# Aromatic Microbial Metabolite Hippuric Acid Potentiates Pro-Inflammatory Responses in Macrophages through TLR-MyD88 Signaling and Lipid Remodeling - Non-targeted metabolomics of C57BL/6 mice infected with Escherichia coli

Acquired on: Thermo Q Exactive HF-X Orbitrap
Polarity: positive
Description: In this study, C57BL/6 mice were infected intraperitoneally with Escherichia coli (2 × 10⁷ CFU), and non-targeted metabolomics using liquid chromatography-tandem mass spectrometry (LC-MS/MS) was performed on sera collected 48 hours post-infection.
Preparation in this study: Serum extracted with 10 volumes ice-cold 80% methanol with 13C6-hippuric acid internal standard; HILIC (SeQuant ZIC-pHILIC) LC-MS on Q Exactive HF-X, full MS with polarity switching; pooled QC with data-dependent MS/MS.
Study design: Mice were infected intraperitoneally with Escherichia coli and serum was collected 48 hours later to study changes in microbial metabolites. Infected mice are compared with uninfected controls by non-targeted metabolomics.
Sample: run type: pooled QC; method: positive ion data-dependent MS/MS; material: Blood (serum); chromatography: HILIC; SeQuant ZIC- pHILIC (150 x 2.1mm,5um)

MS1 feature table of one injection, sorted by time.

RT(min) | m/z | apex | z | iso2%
18.86 | 164.0673 | 3.8e5 | - | -
18.89 | 122.0815 | 3.3e6 | - | -
18.89 | 214.0997 | 4.7e5 | - | -
18.90 | 88.0760 | 5.3e6 | - | -
18.90 | 87.0920 | 1.2e6 | - | -
18.92 | 104.0709 | 4.5e6 | - | -
18.92 | 59.0607 | 1.3e6 | - | -
18.93 | 118.0866 | 4.9e6 | - | -
18.93 | 212.0906 | 4.4e5 | - | -
18.96 | 119.0399 | 7.6e5 | - | -
18.98 | 212.0901 | 3.6e5 | - | -
19.02 | 156.9911 | 8.4e5 | - | -
19.07 | 139.1234 | 1.2e6 | 1 | -
19.07 | 98.0968 | 3.3e5 | - | -
19.08 | 113.1077 | 4.6e6 | - | -
19.10 | 111.0920 | 2.9e6 | 1 | -
19.10 | 74.0967 | 1.3e6 | - | -
19.10 | 115.1233 | 9.8e5 | - | -
19.10 | 72.0810 | 8.8e5 | - | -
19.10 | 70.0654 | 4.9e5 | - | -
19.10 | 96.0811 | 4.0e5 | - | -
19.14 | 172.1337 | 5.6e6 | - | -
19.16 | 339.2650 | 6.4e5 | 1 | -
19.17 | 324.2177 | 5.8e5 | 1 | -
19.17 | 242.9177 | 3.8e5 | - | -
19.19 | 464.3747 | 1.0e6 | - | -
19.19 | 358.2021 | 4.9e5 | 1 | -
19.19 | 220.1338 | 3.4e5 | - | -
19.22 | 60.0560 | 3.0e5 | - | -
19.23 | 276.9311 | 3.8e5 | - | -
19.25 | 194.0852 | 4.8e6 | - | -
19.25 | 171.1134 | 3.5e6 | - | -
19.27 | 276.1965 | 4.0e6 | 1 | -
19.27 | 155.1071 | 8.1e5 | 1 | -
19.27 | 290.2696 | 5.7e5 | - | -
19.27 | 209.1907 | 3.6e5 | - | -
19.27 | 278.2486 | 3.6e5 | - | -
19.29 | 279.1598 | 3.5e6 | - | -
19.29 | 280.2642 | 2.5e6 | 1 | -
19.29 | 109.1016 | 2.5e6 | 1 | -
19.29 | 228.1965 | 1.9e6 | 1 | -
19.29 | 419.3165 | 1.9e6 | 1 | 4
19.29 | 282.2798 | 1.5e6 | 1 | -
19.29 | 256.2641 | 6.3e5 | 1 | -
19.29 | 161.0966 | 5.7e5 | - | -
19.29 | 234.1859 | 4.3e5 | - | -
19.29 | 217.1917 | 3.8e5 | - | -
19.29 | 200.2015 | 3.7e5 | - | -
19.29 | 325.3221 | 3.2e5 | - | -
19.29 | 263.2376 | 3.2e5 | - | -
19.30 | 338.3425 | 4.7e6 | 1 | 3
19.30 | 168.1388 | 6.7e5 | - | -
19.30 | 122.0968 | 6.0e5 | - | -
19.30 | 383.4005 | 5.0e5 | 1 | -
19.30 | 107.0495 | 4.0e5 | - | -
19.30 | 228.2329 | 3.1e5 | - | -
19.30 | 465.3780 | 3.1e5 | - | -
19.32 | 135.1020 | 3.5e6 | - | -
19.32 | 337.2605 | 8.1e5 | 1 | -
19.32 | 194.1181 | 7.1e5 | - | -
19.32 | 85.0763 | 6.1e5 | - | -
19.32 | 219.0481 | 3.6e5 | - | -
19.33 | 114.0917 | 4.0e6 | - | -
19.33 | 128.9539 | 9.7e5 | - | -
19.47 | 114.0917 | 4.1e6 | - | -
19.50 | 194.0852 | 3.3e6 | - | -
19.57 | 114.0917 | 4.0e6 | - | -
19.57 | 104.0710 | 3.9e6 | - | -
19.59 | 172.1337 | 3.2e6 | - | -
19.59 | 217.1076 | 2.2e6 | - | -
19.63 | 104.0709 | 4.4e6 | - | -
19.63 | 171.1133 | 2.7e6 | - | -
19.65 | 239.1398 | 2.2e6 | - | -
19.65 | 61.0400 | 1.1e6 | - | -
19.71 | 114.0918 | 4.5e6 | - | -
19.71 | 104.0709 | 4.4e6 | - | -
19.71 | 194.0852 | 3.3e6 | - | -
19.71 | 217.1077 | 2.4e6 | - | -
19.72 | 202.1807 | 1.4e6 | - | -
19.74 | 114.0918 | 4.4e6 | - | -
19.74 | 152.1286 | 1.3e6 | - | -
19.76 | 135.1020 | 3.8e6 | - | -
19.78 | 104.0710 | 4.2e6 | - | -
19.82 | 194.0852 | 2.6e6 | - | -
19.90 | 114.0917 | 4.3e6 | - | -
19.91 | 104.0709 | 3.9e6 | - | -
19.91 | 171.1133 | 2.3e6 | - | -
19.94 | 172.1337 | 2.2e6 | - | -
19.96 | 239.1396 | 3.0e6 | - | -
20.05 | 104.0710 | 3.8e6 | - | -
20.05 | 171.1133 | 2.1e6 | - | -
20.08 | 151.0970 | 3.6e6 | - | -
20.12 | 114.0917 | 4.4e6 | - | -
20.12 | 239.1397 | 3.1e6 | - | -
20.12 | 171.1133 | 2.2e6 | - | -
20.12 | 279.1597 | 2.0e6 | - | -
20.15 | 61.0400 | 1.1e6 | - | -
20.20 | 326.3788 | 1.2e6 | 1 | -
20.26 | 88.0760 | 5.6e6 | - | -
20.30 | 173.0814 | 7.3e5 | - | -
